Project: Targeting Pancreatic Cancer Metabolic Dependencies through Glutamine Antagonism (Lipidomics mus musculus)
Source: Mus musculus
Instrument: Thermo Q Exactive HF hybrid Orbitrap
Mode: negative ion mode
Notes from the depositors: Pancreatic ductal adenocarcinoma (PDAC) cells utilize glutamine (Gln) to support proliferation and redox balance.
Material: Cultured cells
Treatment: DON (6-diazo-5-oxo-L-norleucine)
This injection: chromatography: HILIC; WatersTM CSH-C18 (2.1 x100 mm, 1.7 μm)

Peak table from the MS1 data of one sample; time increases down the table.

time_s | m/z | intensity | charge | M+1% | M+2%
896 | 848.6510 | 6.4e3 | - | - | -
897 | 843.6320 | 3.5e4 | - | - | -
897 | 836.5784 | 3.1e4 | 1 | 34 | -
897 | 889.7023 | 2.1e4 | - | - | -
897 | 924.6705 | 1.0e4 | - | - | -
897 | 572.5009 | 6.4e3 | - | - | -
897 | 954.6982 | 6.0e3 | - | - | -
897 | 579.4116 | 5.2e3 | - | - | -
898 | 742.5764 | 3.2e4 | 1 | 49 | -
898 | 683.5260 | 3.1e4 | - | - | -
898 | 886.6547 | 2.9e4 | 1 | 63 | -
898 | 798.5638 | 1.7e4 | - | - | -
898 | 913.6633 | 1.4e4 | - | - | -
898 | 842.6621 | 1.2e4 | - | - | -
898 | 426.9819 | 1.1e4 | - | - | -
898 | 938.6486 | 9.9e3 | - | - | -
898 | 697.5626 | 8.7e3 | - | - | -
898 | 730.6288 | 6.1e3 | - | - | -
898 | 412.9664 | 5.3e3 | - | - | -
900 | 912.6320 | 4.6e4 | 1 | 45 | -
900 | 860.6392 | 4.5e4 | 1 | 64 | -
900 | 833.6038 | 2.8e4 | 1 | 50 | -
900 | 806.5850 | 2.3e4 | - | - | -
900 | 898.6165 | 1.7e4 | 1 | 58 | -
900 | 860.5798 | 1.4e4 | - | - | -
900 | 862.5945 | 1.2e4 | - | - | -
900 | 994.6353 | 7.6e3 | - | - | -
900 | 508.9850 | 6.9e3 | - | - | -
900 | 459.3266 | 6.6e3 | - | - | -
901 | 705.5790 | 4.5e4 | 1 | 54 | -
901 | 883.6915 | 1.6e4 | - | - | -
901 | 678.5600 | 1.5e4 | - | - | -
901 | 613.5050 | 1.5e4 | - | - | -
901 | 534.2841 | 5.6e3 | - | - | -
901 | 487.2851 | 5.6e3 | - | - | -
902 | 792.6129 | 5.5e4 | 1 | 48 | -
902 | 834.5640 | 2.2e4 | - | - | -
902 | 689.5366 | 1.7e4 | - | - | -
902 | 971.6437 | 8.3e3 | - | - | -
902 | 659.5475 | 6.7e3 | - | - | -
902 | 361.9693 | 5.2e3 | - | - | -
904 | 888.6317 | 4.8e4 | - | - | -
904 | 703.5521 | 3.0e4 | 1 | 59 | -
904 | 874.6161 | 2.7e4 | - | - | -
904 | 663.5685 | 8.7e3 | - | - | -
904 | 369.1266 | 8.5e3 | - | - | -
904 | 416.9534 | 6.2e3 | - | - | -
905 | 723.5354 | 3.6e4 | 1 | 49 | -
905 | 996.6501 | 3.3e4 | 1 | 55 | -
905 | 602.5291 | 3.3e4 | - | - | -
905 | 647.5846 | 3.1e4 | 1 | 41 | -
905 | 940.6618 | 2.2e4 | 1 | 61 | -
905 | 845.6485 | 1.9e4 | - | - | -
905 | 563.5517 | 1.8e4 | - | - | -
905 | 671.5257 | 1.7e4 | - | - | -
905 | 702.6049 | 1.7e4 | - | - | -
905 | 990.6338 | 1.2e4 | - | - | -
905 | 926.6473 | 1.2e4 | - | - | -
905 | 999.6259 | 1.1e4 | - | - | -
905 | 862.6414 | 1.0e4 | - | - | -
905 | 450.2447 | 8.4e3 | - | - | -
905 | 501.1342 | 7.5e3 | - | - | -
905 | 709.5627 | 6.2e3 | - | - | -
905 | 614.3918 | 6.1e3 | - | - | -
905 | 412.1451 | 5.3e3 | - | - | -
906 | 610.5418 | 5.5e4 | - | - | -
906 | 629.5467 | 4.6e4 | - | - | -
906 | 890.6032 | 3.5e4 | 1 | 57 | 32
906 | 982.6350 | 3.2e4 | 1 | 64 | -
906 | 917.6225 | 3.0e4 | 1 | 63 | -
906 | 393.2947 | 2.7e4 | - | - | -
906 | 882.6599 | 2.6e4 | 1 | 76 | -
906 | 908.6752 | 1.9e4 | 1 | 69 | -
906 | 758.6075 | 1.9e4 | - | - | -
906 | 893.5753 | 1.8e4 | - | - | -
906 | 968.6191 | 1.3e4 | - | - | -
906 | 1064.6382 | 1.2e4 | - | - | -
906 | 920.5980 | 1.0e4 | - | - | -
906 | 886.6160 | 1.0e4 | - | - | -
906 | 506.1477 | 7.9e3 | - | - | -
906 | 695.3122 | 6.6e3 | - | - | -
908 | 1264.2990 | 3.8e4 | 1 | 112 | 86
908 | 1165.7671 | 2.0e4 | - | - | -
908 | 381.1131 | 6.5e3 | - | - | -
908 | 383.9836 | 6.1e3 | - | - | -
908 | 969.6710 | 5.9e3 | - | - | -
909 | 836.5794 | 2.4e4 | - | - | -
909 | 1191.7823 | 2.2e4 | - | - | -
909 | 839.5536 | 9.1e3 | - | - | -
909 | 635.5259 | 8.8e3 | - | - | -
910 | 796.5854 | 3.7e4 | 1 | 76 | -
910 | 844.6437 | 3.2e4 | - | - | -
910 | 681.5792 | 2.9e4 | - | - | -
910 | 854.6734 | 2.3e4 | - | - | -
910 | 758.5711 | 2.3e4 | 1 | 41 | -
910 | 655.5635 | 1.9e4 | - | - | -
910 | 804.5917 | 1.2e4 | - | - | -
911 | 1030.7419 | 5.3e4 | 1 | 62 | -
911 | 659.5261 | 5.3e4 | - | - | -
911 | 813.5383 | 4.8e4 | - | - | -
